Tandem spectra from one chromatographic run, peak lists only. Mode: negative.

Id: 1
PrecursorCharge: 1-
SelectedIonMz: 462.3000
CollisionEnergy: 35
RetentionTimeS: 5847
productMz: [447.387, 445.376, 443.483, 429.247, 419.445, 401.318, 196.015, 152.955, 140.087]
y: [68, 42, 12, 14, 28, 978, 999, 37, 53]

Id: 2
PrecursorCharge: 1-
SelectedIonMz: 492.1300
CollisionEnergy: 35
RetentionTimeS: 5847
productMz: [475.404, 473.309, 457.337, 456.235, 455.327, 454.236, 453.481, 448.396, 447.385, 295.295, 202.972]
y: [43, 22, 20, 999, 289, 511, 28, 14, 28, 80, 12]

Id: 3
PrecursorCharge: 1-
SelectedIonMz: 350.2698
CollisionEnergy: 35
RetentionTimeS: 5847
productMz: [333.681, 332.111, 322.363, 314.126, 307.141, 292.133, 291.191, 272.013, 253.805, 252.205, 164.072, 142.959, 140.115, 136.988]
y: [136, 676, 148, 999, 657, 239, 147, 169, 57, 29, 73, 141, 50, 206]

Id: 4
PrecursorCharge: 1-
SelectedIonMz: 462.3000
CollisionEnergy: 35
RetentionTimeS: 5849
productMz: [447.330, 445.385, 444.381, 443.254, 426.367, 419.378, 401.374, 195.972, 152.866, 140.007]
y: [111, 48, 12, 13, 13, 36, 863, 999, 19, 49]

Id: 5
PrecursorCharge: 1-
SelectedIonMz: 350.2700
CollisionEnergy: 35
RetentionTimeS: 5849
productMz: [336.016, 335.186, 333.283, 331.336, 315.006, 314.007, 307.262, 306.128, 304.263, 290.015, 271.939, 265.279, 249.300, 183.101]
y: [285, 518, 348, 216, 405, 999, 449, 172, 190, 127, 319, 147, 131, 128]

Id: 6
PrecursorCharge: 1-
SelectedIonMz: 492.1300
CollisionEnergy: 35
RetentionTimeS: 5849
productMz: [475.367, 473.310, 457.395, 456.182, 455.205, 454.185, 448.133, 447.421, 343.258]
y: [19, 37, 23, 999, 127, 456, 11, 20, 15]

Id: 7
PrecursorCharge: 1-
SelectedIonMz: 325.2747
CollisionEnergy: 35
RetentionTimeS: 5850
productMz: [309.067, 307.361, 281.275, 280.104, 279.338, 267.279, 263.008, 225.243, 211.163, 207.085, 199.204, 197.001, 185.102, 183.046]
y: [44, 999, 61, 21, 29, 26, 48, 74, 262, 39, 172, 39, 96, 151]

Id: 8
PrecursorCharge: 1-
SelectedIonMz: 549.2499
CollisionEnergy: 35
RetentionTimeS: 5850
productMz: [534.571, 531.495, 504.504, 495.294, 465.361, 464.462, 463.423, 371.250, 369.417, 357.188, 356.253, 355.232, 341.266, 217.873]
y: [24, 25, 25, 19, 33, 121, 39, 386, 63, 52, 274, 999, 21, 18]

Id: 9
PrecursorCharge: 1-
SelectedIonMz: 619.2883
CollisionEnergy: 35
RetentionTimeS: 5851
productMz: [440.430, 439.263, 333.102, 316.057, 315.178, 304.373, 303.274, 260.276, 259.257, 242.041, 241.034, 223.084]
y: [107, 539, 10, 51, 412, 209, 999, 39, 100, 26, 233, 51]

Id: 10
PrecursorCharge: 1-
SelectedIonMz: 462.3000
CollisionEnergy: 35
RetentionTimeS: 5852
productMz: [447.439, 445.387, 444.322, 419.432, 417.452, 401.277, 265.332, 196.072, 152.969, 139.999]
y: [87, 46, 11, 37, 11, 924, 207, 999, 20, 61]

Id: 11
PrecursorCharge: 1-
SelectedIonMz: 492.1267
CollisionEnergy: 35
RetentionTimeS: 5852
productMz: [475.237, 474.561, 457.120, 456.199, 455.188, 454.191, 343.174, 293.206]
y: [25, 18, 14, 999, 102, 407, 19, 11]

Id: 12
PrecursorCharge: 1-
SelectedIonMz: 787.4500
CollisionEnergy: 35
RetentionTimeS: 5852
productMz: [768.437, 759.078, 751.576, 750.739, 749.708, 748.676, 740.765, 727.588, 457.251, 456.239, 455.253, 454.299, 441.261, 273.045]
y: [18, 23, 65, 43, 109, 43, 16, 34, 548, 999, 101, 91, 47, 22]

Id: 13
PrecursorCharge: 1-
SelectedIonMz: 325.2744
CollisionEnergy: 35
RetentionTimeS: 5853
productMz: [309.282, 307.355, 287.991, 281.325, 263.165, 255.207, 237.198, 231.215, 225.235, 211.224, 199.139, 197.123, 185.050, 183.043]
y: [33, 999, 29, 33, 37, 26, 26, 30, 74, 415, 202, 29, 198, 109]

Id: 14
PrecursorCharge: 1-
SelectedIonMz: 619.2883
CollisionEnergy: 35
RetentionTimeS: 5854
productMz: [440.309, 439.240, 333.247, 316.043, 315.124, 304.345, 303.271, 260.312, 259.320, 242.149, 241.074, 223.044]
y: [104, 562, 27, 44, 475, 214, 999, 21, 103, 21, 268, 26]

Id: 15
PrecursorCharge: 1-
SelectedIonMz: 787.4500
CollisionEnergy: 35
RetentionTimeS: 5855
productMz: [769.529, 751.919, 751.281, 750.583, 749.766, 748.758, 464.477, 457.328, 456.297, 455.347, 454.337, 442.090, 441.423, 440.192]
y: [80, 39, 66, 91, 48, 33, 83, 431, 999, 59, 106, 31, 68, 27]

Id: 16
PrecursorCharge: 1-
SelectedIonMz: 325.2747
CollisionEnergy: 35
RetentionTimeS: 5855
productMz: [309.305, 307.377, 267.118, 265.135, 237.230, 225.145, 213.098, 211.240, 207.125, 199.122, 197.213, 185.146, 184.052, 182.951]
y: [43, 999, 29, 25, 29, 116, 33, 317, 29, 104, 53, 143, 79, 216]

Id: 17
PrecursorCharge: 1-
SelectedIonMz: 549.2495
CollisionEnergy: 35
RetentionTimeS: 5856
productMz: [531.279, 513.308, 505.266, 495.129, 481.699, 464.403, 411.352, 371.304, 369.356, 357.313, 356.252, 355.222, 341.310, 245.247]
y: [121, 28, 93, 53, 28, 122, 32, 337, 47, 52, 178, 999, 45, 33]

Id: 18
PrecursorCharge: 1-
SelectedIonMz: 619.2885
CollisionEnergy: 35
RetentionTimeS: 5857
productMz: [458.418, 457.221, 440.243, 439.248, 333.144, 316.151, 315.073, 304.278, 303.274, 285.251, 260.313, 259.248, 241.110, 222.949]
y: [15, 18, 134, 441, 30, 40, 509, 253, 999, 12, 27, 113, 289, 37]

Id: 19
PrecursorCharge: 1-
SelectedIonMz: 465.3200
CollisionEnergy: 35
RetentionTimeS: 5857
productMz: [450.498, 449.419, 448.344, 447.392, 422.446, 421.452, 405.360, 404.344, 403.355, 357.333, 356.220, 139.976]
y: [11, 16, 11, 47, 12, 34, 44, 615, 999, 10, 37, 26]

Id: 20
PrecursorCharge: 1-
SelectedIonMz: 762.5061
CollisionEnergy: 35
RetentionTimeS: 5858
productMz: [745.944, 744.898, 727.643, 724.815, 719.124, 716.409, 710.322, 619.407, 530.800, 483.660, 476.322, 333.246, 303.336, 277.747]
y: [69, 46, 105, 147, 86, 104, 223, 235, 96, 141, 445, 90, 999, 53]

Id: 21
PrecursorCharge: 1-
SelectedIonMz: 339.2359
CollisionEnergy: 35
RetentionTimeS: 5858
productMz: [323.394, 322.689, 321.343, 305.359, 297.311, 295.287, 279.128, 271.309, 267.314, 198.008, 196.998, 184.025, 183.094]
y: [124, 31, 999, 23, 26, 40, 12, 620, 23, 19, 47, 11, 180]

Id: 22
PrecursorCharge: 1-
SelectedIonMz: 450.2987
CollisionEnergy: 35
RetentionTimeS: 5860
productMz: [433.484, 432.429, 407.462, 406.357, 405.355, 392.400, 390.314, 389.303, 269.214, 225.797, 197.113, 196.066, 153.057, 139.916]
y: [19, 30, 56, 39, 21, 35, 38, 999, 20, 22, 29, 909, 23, 100]

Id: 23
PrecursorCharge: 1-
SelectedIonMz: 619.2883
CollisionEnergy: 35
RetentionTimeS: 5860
productMz: [602.360, 441.295, 440.287, 439.418, 317.192, 316.099, 315.077, 304.373, 303.274, 260.257, 259.152, 243.061, 241.955, 241.062]
y: [55, 85, 566, 260, 32, 248, 417, 999, 525, 130, 67, 31, 103, 318]

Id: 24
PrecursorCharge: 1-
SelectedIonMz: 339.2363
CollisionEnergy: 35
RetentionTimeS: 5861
productMz: [324.198, 323.328, 321.323, 297.072, 295.194, 285.005, 281.352, 277.202, 271.325, 245.108, 184.076, 182.953, 170.054, 156.025]
y: [25, 113, 999, 15, 48, 67, 18, 49, 535, 25, 45, 114, 21, 20]

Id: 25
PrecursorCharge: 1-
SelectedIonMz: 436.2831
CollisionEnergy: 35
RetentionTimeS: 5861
productMz: [423.201, 419.256, 418.211, 393.916, 393.274, 377.442, 375.285, 283.332, 240.179, 197.092, 195.987, 152.928, 139.958]
y: [12, 40, 13, 18, 75, 53, 44, 12, 26, 90, 999, 46, 67]

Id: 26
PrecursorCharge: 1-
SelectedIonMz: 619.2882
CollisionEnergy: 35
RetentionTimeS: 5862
productMz: [603.149, 441.298, 440.270, 439.298, 333.034, 317.174, 316.192, 315.126, 305.248, 304.268, 303.246, 242.039, 241.074, 222.970]
y: [20, 100, 466, 158, 40, 27, 199, 357, 102, 999, 521, 53, 361, 32]

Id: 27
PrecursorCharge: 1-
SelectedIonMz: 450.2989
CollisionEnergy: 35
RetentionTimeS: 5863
productMz: [433.275, 432.261, 414.025, 407.457, 405.137, 391.430, 390.306, 389.298, 375.873, 318.290, 196.031, 165.183, 151.148, 140.024]
y: [71, 79, 16, 24, 47, 21, 27, 999, 24, 19, 914, 20, 21, 109]

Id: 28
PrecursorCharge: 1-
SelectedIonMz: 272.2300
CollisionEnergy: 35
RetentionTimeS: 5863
productMz: [256.912, 254.863, 254.258, 237.004, 236.248, 228.270, 227.215, 217.158, 214.216, 212.182, 209.932, 200.828, 200.084, 188.901]
y: [340, 208, 999, 264, 112, 144, 163, 196, 432, 189, 455, 130, 139, 404]

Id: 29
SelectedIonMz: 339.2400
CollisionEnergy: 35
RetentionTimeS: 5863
productMz: [323.278, 322.102, 321.290, 311.291, 303.215, 295.320, 281.737, 271.222, 183.884, 183.026, 156.114, 143.071, 129.034]
y: [158, 34, 999, 52, 15, 104, 28, 726, 23, 137, 28, 11, 20]

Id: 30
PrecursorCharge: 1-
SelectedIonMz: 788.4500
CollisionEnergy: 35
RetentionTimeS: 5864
productMz: [770.267, 753.043, 752.409, 751.537, 750.924, 749.918, 654.447, 619.284, 596.623, 534.247, 458.311, 457.257, 456.222, 454.094]
y: [45, 27, 55, 83, 57, 210, 23, 21, 34, 24, 608, 999, 741, 34]

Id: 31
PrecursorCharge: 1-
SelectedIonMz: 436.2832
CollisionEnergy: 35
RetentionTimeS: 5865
productMz: [418.236, 417.316, 392.828, 375.421, 374.762, 239.222, 196.930, 196.017, 152.982, 140.000]
y: [21, 89, 38, 39, 11, 157, 25, 999, 55, 22]

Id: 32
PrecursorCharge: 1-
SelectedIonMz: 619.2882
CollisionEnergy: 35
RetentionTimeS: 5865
productMz: [458.257, 441.237, 440.262, 439.192, 333.311, 317.225, 316.184, 315.190, 305.248, 304.313, 303.260, 242.081, 241.077, 223.070]
y: [34, 73, 540, 206, 28, 64, 195, 382, 79, 999, 530, 75, 336, 41]

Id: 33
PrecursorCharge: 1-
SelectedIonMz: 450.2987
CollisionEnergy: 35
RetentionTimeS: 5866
productMz: [432.386, 431.431, 414.183, 407.387, 406.298, 405.410, 404.314, 392.347, 390.481, 389.403, 356.240, 196.060, 153.072, 139.995]
y: [86, 106, 30, 32, 31, 85, 44, 32, 68, 961, 20, 999, 35, 93]

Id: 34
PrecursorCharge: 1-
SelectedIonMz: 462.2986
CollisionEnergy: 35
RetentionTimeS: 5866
productMz: [448.488, 447.348, 446.359, 445.405, 443.089, 427.284, 421.435, 403.375, 402.307, 401.340, 208.904, 197.133, 196.055, 140.029]
y: [57, 125, 28, 86, 18, 12, 27, 999, 224, 322, 11, 39, 481, 83]

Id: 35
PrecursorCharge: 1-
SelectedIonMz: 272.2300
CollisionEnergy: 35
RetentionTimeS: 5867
productMz: [256.981, 256.180, 254.243, 245.053, 229.093, 214.087, 203.014, 200.852, 155.917]
y: [86, 133, 999, 191, 133, 133, 48, 50, 118]

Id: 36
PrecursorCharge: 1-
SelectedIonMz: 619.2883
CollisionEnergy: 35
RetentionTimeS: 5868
productMz: [439.248, 333.138, 315.099, 303.366, 259.317, 241.068, 223.090]
y: [510, 29, 390, 999, 120, 222, 22]

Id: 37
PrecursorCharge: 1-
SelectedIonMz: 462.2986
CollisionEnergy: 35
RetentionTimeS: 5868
productMz: [448.410, 447.357, 446.317, 421.339, 404.343, 403.321, 196.067, 139.994]
y: [17, 20, 10, 27, 51, 999, 34, 16]

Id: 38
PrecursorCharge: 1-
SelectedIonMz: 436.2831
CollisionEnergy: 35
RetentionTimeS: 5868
productMz: [418.287, 417.425, 393.265, 391.199, 375.292, 239.256, 196.013, 152.983, 139.883]
y: [23, 52, 127, 18, 35, 96, 999, 40, 35]

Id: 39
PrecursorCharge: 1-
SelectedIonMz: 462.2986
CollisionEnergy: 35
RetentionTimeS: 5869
productMz: [448.318, 447.466, 446.771, 445.317, 421.378, 419.435, 403.441, 402.300, 401.317, 375.415, 266.304, 197.084, 196.020, 140.021]
y: [85, 123, 56, 130, 32, 36, 999, 187, 414, 27, 43, 91, 447, 69]

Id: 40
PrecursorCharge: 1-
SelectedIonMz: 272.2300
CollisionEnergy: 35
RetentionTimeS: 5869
productMz: [257.011, 256.285, 255.079, 254.173, 252.859, 245.007, 242.782, 227.822, 227.011, 224.149, 212.145, 201.809, 160.992]
y: [661, 112, 233, 999, 268, 184, 375, 363, 155, 224, 243, 120, 62]

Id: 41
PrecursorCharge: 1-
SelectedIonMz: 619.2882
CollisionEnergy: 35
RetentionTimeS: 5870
productMz: [439.198, 333.168, 315.053, 303.261, 285.102, 259.311, 241.062, 222.948, 205.247]
y: [441, 23, 353, 999, 12, 83, 220, 34, 16]

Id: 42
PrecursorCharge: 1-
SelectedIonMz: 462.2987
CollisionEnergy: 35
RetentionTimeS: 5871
productMz: [448.318, 447.418, 446.696, 421.310, 404.357, 403.334, 402.355, 196.037, 140.018]
y: [17, 24, 10, 24, 34, 999, 28, 27, 23]

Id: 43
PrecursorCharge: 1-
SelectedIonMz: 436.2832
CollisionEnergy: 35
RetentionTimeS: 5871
productMz: [418.336, 417.494, 393.110, 391.322, 375.311, 195.987, 153.017, 139.904]
y: [32, 23, 124, 12, 30, 999, 39, 54]

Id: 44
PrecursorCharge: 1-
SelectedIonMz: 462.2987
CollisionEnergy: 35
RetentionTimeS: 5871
productMz: [448.388, 447.315, 446.479, 445.331, 427.146, 419.296, 403.426, 402.290, 401.322, 266.279, 265.248, 197.012, 195.976, 140.008]
y: [55, 184, 39, 121, 25, 36, 999, 234, 571, 84, 178, 71, 771, 66]

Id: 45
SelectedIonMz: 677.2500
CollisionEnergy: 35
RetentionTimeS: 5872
productMz: [658.465, 641.281, 632.377, 619.353, 583.309, 368.392]
y: [17, 19, 12, 999, 23, 10]

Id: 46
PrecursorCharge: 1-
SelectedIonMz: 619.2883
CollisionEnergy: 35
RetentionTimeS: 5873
productMz: [457.457, 439.212, 333.219, 315.086, 303.375, 241.096, 223.144]
y: [10, 464, 34, 387, 999, 240, 15]

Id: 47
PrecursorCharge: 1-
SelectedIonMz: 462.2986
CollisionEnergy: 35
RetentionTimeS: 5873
productMz: [447.383, 446.742, 445.365, 444.320, 419.485, 402.248, 401.360, 400.747, 265.230, 224.221, 195.973, 152.991, 140.032]
y: [183, 15, 79, 13, 37, 12, 936, 66, 287, 11, 999, 34, 57]

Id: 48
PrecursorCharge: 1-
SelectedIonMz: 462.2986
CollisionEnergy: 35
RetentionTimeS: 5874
productMz: [449.432, 448.497, 447.373, 445.381, 421.354, 420.152, 404.426, 403.344, 196.003, 139.935]
y: [13, 11, 37, 14, 23, 12, 44, 999, 21, 26]

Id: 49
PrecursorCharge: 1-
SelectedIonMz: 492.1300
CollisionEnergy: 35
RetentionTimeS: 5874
productMz: [476.419, 474.941, 473.348, 457.213, 456.210, 455.232, 454.172, 447.383, 445.386, 418.329, 381.432, 343.006, 269.981]
y: [11, 12, 49, 22, 999, 168, 459, 11, 10, 19, 46, 13, 12]

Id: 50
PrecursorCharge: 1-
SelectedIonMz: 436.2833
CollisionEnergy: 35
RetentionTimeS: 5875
productMz: [418.883, 394.426, 393.327, 377.326, 375.422, 240.241, 239.234, 197.061, 195.991, 152.998, 139.998]
y: [55, 25, 105, 17, 37, 21, 115, 61, 999, 46, 38]

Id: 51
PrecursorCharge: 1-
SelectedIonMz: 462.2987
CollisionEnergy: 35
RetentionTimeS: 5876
productMz: [447.287, 445.402, 443.429, 433.532, 426.113, 419.403, 418.309, 401.373, 399.355, 265.314, 196.007, 152.971, 139.994]
y: [102, 75, 11, 12, 32, 19, 20, 920, 26, 240, 999, 13, 67]

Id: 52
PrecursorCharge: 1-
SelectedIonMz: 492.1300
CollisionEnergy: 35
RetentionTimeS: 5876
productMz: [477.220, 475.355, 473.379, 457.260, 456.228, 455.253, 454.226, 418.347, 381.373, 343.363, 293.013]
y: [16, 20, 43, 20, 999, 160, 360, 14, 25, 18, 19]

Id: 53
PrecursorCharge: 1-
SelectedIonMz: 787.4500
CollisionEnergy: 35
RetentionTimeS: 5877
productMz: [769.253, 751.575, 750.525, 749.561, 748.656, 741.401, 731.506, 715.481, 557.175, 457.272, 456.223, 455.508, 454.332, 441.223]
y: [36, 83, 90, 35, 37, 16, 17, 16, 16, 329, 999, 142, 80, 24]

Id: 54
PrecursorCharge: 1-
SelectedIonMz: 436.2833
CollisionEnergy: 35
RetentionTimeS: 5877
productMz: [408.871, 394.144, 393.236, 387.311, 376.245, 375.226, 239.282, 197.030, 196.004, 152.957, 139.962]
y: [13, 35, 82, 12, 13, 32, 116, 94, 999, 34, 42]

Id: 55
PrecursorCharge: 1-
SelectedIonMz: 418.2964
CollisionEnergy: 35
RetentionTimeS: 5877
productMz: [414.935, 400.362, 390.214, 388.315, 383.375, 382.133, 375.440, 374.454, 324.335, 294.286, 291.997, 266.048, 179.977, 162.968]
y: [10, 106, 14, 13, 11, 25, 10, 434, 12, 11, 12, 32, 999, 153]

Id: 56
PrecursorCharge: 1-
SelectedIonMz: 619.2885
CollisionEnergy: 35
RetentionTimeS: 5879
productMz: [440.371, 439.309, 333.022, 316.066, 315.101, 304.348, 303.236, 260.262, 259.264, 242.084, 240.996, 223.075, 205.046]
y: [107, 534, 47, 67, 475, 204, 999, 12, 149, 16, 336, 45, 19]

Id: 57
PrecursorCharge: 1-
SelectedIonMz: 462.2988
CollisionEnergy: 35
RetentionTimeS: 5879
productMz: [447.340, 445.489, 444.419, 443.539, 420.671, 419.271, 401.383, 265.256, 196.035, 152.971, 140.039]
y: [113, 136, 15, 21, 14, 44, 994, 289, 999, 27, 48]

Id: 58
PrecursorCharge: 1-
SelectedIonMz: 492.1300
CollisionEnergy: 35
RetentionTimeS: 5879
productMz: [475.465, 474.822, 457.236, 456.303, 455.245, 454.182, 448.478, 447.327, 430.270, 418.313, 411.479, 342.933, 295.314, 202.837]
y: [32, 25, 27, 999, 141, 443, 23, 36, 17, 65, 15, 17, 34, 13]

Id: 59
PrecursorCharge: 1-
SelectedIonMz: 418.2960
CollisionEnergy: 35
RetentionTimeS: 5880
productMz: [404.324, 399.909, 382.033, 374.342, 343.104, 312.667, 312.046, 266.223, 254.311, 179.990, 163.077]
y: [25, 30, 13, 320, 10, 18, 90, 44, 13, 999, 76]

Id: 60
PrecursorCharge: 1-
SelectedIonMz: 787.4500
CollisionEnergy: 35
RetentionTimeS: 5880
productMz: [751.659, 750.672, 749.236, 727.571, 726.561, 719.572, 457.213, 456.249, 455.244, 454.163, 442.252, 441.255, 435.500, 395.233]
y: [110, 54, 50, 27, 15, 17, 305, 999, 129, 86, 12, 57, 13, 24]

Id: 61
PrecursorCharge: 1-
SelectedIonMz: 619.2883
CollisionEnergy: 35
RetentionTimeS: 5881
productMz: [458.283, 440.424, 439.224, 333.105, 316.055, 315.115, 304.290, 303.334, 260.176, 259.289, 241.035, 223.745, 222.799, 204.992]
y: [15, 193, 482, 37, 41, 455, 210, 999, 31, 133, 382, 24, 31, 21]

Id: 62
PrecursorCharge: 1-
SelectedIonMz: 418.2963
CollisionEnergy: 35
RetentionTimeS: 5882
productMz: [402.293, 401.093, 399.946, 312.341, 294.362, 180.067, 163.060, 119.056]
y: [11, 18, 16, 51, 14, 999, 95, 12]

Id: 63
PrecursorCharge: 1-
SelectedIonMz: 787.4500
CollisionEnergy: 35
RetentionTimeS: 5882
productMz: [751.653, 750.451, 749.537, 748.676, 727.478, 726.633, 655.186, 457.274, 456.229, 455.247, 454.203, 442.231, 441.392, 438.959]
y: [68, 95, 32, 21, 18, 22, 13, 331, 999, 41, 35, 54, 20, 18]

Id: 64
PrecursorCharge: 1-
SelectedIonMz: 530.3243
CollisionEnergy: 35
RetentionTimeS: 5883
productMz: [515.341, 512.399, 511.142, 500.444, 494.169, 487.441, 480.424, 462.977, 462.370, 434.244, 384.896, 369.396, 333.932, 333.323]
y: [33, 33, 16, 14, 55, 69, 24, 12, 310, 23, 11, 12, 12, 999]

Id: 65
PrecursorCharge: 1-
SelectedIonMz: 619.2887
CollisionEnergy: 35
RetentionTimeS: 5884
productMz: [602.833, 440.331, 439.228, 333.151, 316.149, 315.074, 304.240, 303.254, 260.168, 259.264, 242.033, 241.053, 223.016, 205.136]
y: [12, 114, 471, 37, 25, 470, 227, 999, 19, 139, 16, 300, 59, 15]

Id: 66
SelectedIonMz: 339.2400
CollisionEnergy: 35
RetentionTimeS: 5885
productMz: [324.154, 323.232, 321.325, 319.206, 311.226, 303.367, 295.110, 271.182, 197.099, 184.164, 182.912, 170.130, 155.996, 155.153]
y: [25, 68, 999, 22, 55, 16, 87, 110, 17, 15, 46, 17, 14, 14]

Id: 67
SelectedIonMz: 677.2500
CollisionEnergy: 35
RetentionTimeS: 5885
productMz: [659.482, 631.367, 619.471, 602.445, 593.407, 568.520, 482.045]
y: [17, 11, 999, 11, 21, 12, 17]

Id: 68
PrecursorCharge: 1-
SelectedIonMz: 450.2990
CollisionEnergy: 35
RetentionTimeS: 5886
productMz: [434.022, 433.093, 422.918, 418.351, 407.386, 405.284, 391.268, 390.435, 389.387, 371.389, 253.320, 197.119, 196.057, 140.045]
y: [29, 87, 37, 54, 104, 25, 33, 231, 959, 41, 419, 71, 999, 113]

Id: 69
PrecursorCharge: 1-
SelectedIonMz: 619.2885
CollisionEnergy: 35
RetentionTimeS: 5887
productMz: [603.423, 577.533, 441.277, 440.416, 317.218, 316.188, 315.038, 305.267, 304.375, 303.252, 285.199, 242.022, 241.078, 223.142]
y: [78, 61, 139, 353, 40, 270, 559, 160, 999, 594, 30, 56, 309, 54]

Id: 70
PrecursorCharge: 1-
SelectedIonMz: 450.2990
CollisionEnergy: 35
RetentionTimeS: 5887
productMz: [433.437, 417.221, 414.472, 412.422, 407.461, 406.340, 405.428, 390.299, 389.324, 387.420, 342.344, 253.247, 196.109, 140.030]
y: [44, 34, 51, 47, 57, 40, 73, 26, 839, 40, 30, 376, 999, 55]

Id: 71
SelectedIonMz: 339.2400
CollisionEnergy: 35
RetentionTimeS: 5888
productMz: [323.331, 321.217, 311.322, 305.244, 303.675, 296.953, 295.309, 271.209, 239.153, 219.062, 197.100, 184.111, 183.020, 129.140]
y: [83, 999, 28, 18, 13, 14, 87, 37, 13, 14, 31, 21, 76, 12]

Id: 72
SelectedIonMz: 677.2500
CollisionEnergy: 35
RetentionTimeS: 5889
productMz: [661.750, 659.406, 647.529, 646.284, 641.437, 619.448, 615.676, 600.416, 529.490, 516.273, 497.388, 455.216, 417.504, 313.247]
y: [20, 46, 13, 16, 14, 999, 17, 13, 14, 19, 11, 17, 15, 28]

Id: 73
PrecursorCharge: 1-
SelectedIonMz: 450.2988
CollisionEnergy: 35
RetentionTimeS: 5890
productMz: [421.329, 417.389, 414.151, 412.213, 407.454, 405.384, 389.330, 387.459, 375.393, 307.889, 253.289, 196.023, 152.966, 140.011]
y: [25, 29, 54, 61, 45, 67, 893, 36, 30, 30, 255, 999, 27, 46]

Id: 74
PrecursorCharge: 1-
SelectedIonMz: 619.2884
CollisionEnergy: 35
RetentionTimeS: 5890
productMz: [602.581, 441.337, 440.342, 439.308, 333.071, 316.095, 315.150, 305.303, 304.263, 303.322, 259.223, 242.047, 241.079, 223.080]
y: [47, 144, 636, 228, 42, 245, 402, 151, 999, 602, 93, 113, 333, 76]

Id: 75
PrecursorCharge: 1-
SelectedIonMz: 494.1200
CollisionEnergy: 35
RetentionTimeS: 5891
productMz: [479.351, 477.077, 476.307, 475.428, 458.196, 457.251, 456.239, 455.233, 449.316, 436.438, 419.511, 295.039, 243.171, 241.005]
y: [54, 12, 36, 36, 614, 373, 999, 153, 20, 280, 13, 11, 11, 10]

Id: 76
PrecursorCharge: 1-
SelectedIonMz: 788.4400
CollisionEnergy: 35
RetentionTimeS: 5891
productMz: [769.610, 752.605, 751.406, 750.411, 749.441, 742.366, 701.286, 458.193, 457.235, 456.248, 455.122, 454.331, 443.287, 441.162]
y: [38, 120, 107, 232, 81, 18, 20, 895, 999, 879, 71, 29, 22, 31]

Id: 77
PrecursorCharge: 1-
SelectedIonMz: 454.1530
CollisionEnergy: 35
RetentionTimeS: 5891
productMz: [451.388, 439.324, 435.210, 425.172, 419.417, 417.374, 408.355, 407.297, 346.713, 327.181, 271.154, 215.861, 201.887, 200.791]
y: [22, 270, 108, 24, 149, 29, 110, 401, 19, 35, 19, 38, 45, 999]

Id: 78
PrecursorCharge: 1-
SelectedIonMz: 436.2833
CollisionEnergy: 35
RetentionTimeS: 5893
productMz: [421.336, 418.351, 417.396, 404.385, 400.397, 393.351, 391.457, 375.358, 239.273, 196.032, 153.002, 139.981]
y: [11, 38, 33, 14, 13, 87, 26, 25, 147, 999, 41, 47]

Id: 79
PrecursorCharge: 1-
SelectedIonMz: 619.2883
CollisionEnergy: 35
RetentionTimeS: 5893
productMz: [441.369, 440.301, 439.226, 316.107, 315.104, 305.377, 304.249, 303.246, 260.278, 259.234, 243.171, 241.995, 241.066, 223.063]
y: [129, 868, 210, 205, 500, 116, 999, 655, 135, 76, 52, 123, 485, 49]

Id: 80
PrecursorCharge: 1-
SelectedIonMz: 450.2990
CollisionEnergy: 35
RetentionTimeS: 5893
productMz: [432.853, 417.418, 405.466, 392.175, 390.411, 389.322, 349.103, 259.221, 227.053, 209.998, 196.024, 187.218, 153.093, 139.901]
y: [41, 24, 38, 24, 56, 979, 13, 20, 17, 20, 999, 16, 22, 82]

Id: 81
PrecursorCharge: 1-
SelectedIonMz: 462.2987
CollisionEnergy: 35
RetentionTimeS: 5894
productMz: [448.337, 447.356, 446.471, 445.250, 421.431, 403.415, 402.331, 401.308, 375.400, 208.839, 196.997, 195.982, 153.070, 139.995]
y: [140, 195, 57, 151, 24, 999, 370, 612, 20, 39, 60, 779, 21, 56]

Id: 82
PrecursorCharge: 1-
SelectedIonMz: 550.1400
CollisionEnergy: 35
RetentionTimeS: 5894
productMz: [532.463, 531.476, 514.329, 506.248, 505.287, 504.159, 497.288, 492.038, 476.879, 464.364, 454.160, 219.852, 203.967, 201.954]
y: [104, 111, 252, 61, 98, 70, 45, 98, 68, 150, 999, 549, 50, 135]

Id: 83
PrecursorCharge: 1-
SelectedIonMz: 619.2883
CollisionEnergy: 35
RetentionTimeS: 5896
productMz: [457.410, 439.250, 333.121, 315.127, 303.343, 259.272, 241.091, 222.985, 205.240]
y: [26, 473, 22, 410, 999, 80, 249, 32, 11]

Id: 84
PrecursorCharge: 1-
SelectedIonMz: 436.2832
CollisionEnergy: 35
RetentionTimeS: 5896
productMz: [417.358, 393.259, 375.437, 373.445, 195.992, 153.031, 140.021]
y: [24, 75, 35, 15, 999, 61, 73]

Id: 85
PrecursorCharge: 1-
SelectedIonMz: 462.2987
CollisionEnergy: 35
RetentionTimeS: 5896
productMz: [449.464, 448.374, 447.364, 446.268, 445.441, 421.384, 420.260, 406.209, 404.442, 403.363, 402.399, 196.997, 196.070, 140.026]
y: [11, 28, 53, 11, 17, 36, 15, 13, 63, 999, 49, 15, 27, 25]

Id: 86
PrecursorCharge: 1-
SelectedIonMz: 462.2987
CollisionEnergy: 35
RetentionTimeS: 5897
productMz: [448.361, 447.368, 446.372, 445.375, 427.246, 419.470, 403.401, 402.394, 401.306, 265.288, 208.953, 196.957, 195.970, 139.865]
y: [185, 235, 54, 207, 26, 76, 999, 287, 257, 107, 31, 83, 575, 51]

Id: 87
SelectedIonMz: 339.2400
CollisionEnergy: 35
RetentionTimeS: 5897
productMz: [323.161, 321.287, 311.126, 303.289, 296.325, 295.217, 293.032, 285.128, 277.264, 271.096, 245.184, 225.054, 184.086, 182.937]
y: [133, 999, 21, 20, 20, 56, 17, 24, 62, 20, 49, 17, 34, 87]

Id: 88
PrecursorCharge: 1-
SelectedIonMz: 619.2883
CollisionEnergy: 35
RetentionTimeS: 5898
productMz: [439.286, 333.062, 315.038, 303.288, 285.119, 259.232, 241.080, 223.029]
y: [411, 25, 459, 999, 12, 137, 249, 33]

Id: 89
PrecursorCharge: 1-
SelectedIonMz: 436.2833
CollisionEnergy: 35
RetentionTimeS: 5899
productMz: [418.437, 417.343, 403.128, 393.365, 392.717, 375.374, 240.266, 196.998, 195.978, 152.965, 139.909]
y: [24, 20, 10, 61, 19, 26, 12, 17, 999, 29, 57]

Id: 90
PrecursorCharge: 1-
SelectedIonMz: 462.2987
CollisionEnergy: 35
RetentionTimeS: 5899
productMz: [449.274, 448.340, 447.342, 428.022, 421.367, 420.436, 404.340, 403.331, 196.012, 139.885]
y: [24, 16, 42, 28, 35, 11, 60, 999, 24, 19]

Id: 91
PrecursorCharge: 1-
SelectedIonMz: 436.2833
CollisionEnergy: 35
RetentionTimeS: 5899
productMz: [419.428, 400.988, 394.424, 393.339, 375.358, 239.218, 237.181, 197.002, 196.058, 152.961, 140.068]
y: [14, 15, 29, 98, 19, 89, 10, 51, 999, 29, 35]

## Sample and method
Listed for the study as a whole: food metagenome, blank sample
Instrument: LTQ-FT (Thermo Fisher Scientific)
Run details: food: Pork sausage Vienna; organism: food metagenome
Study: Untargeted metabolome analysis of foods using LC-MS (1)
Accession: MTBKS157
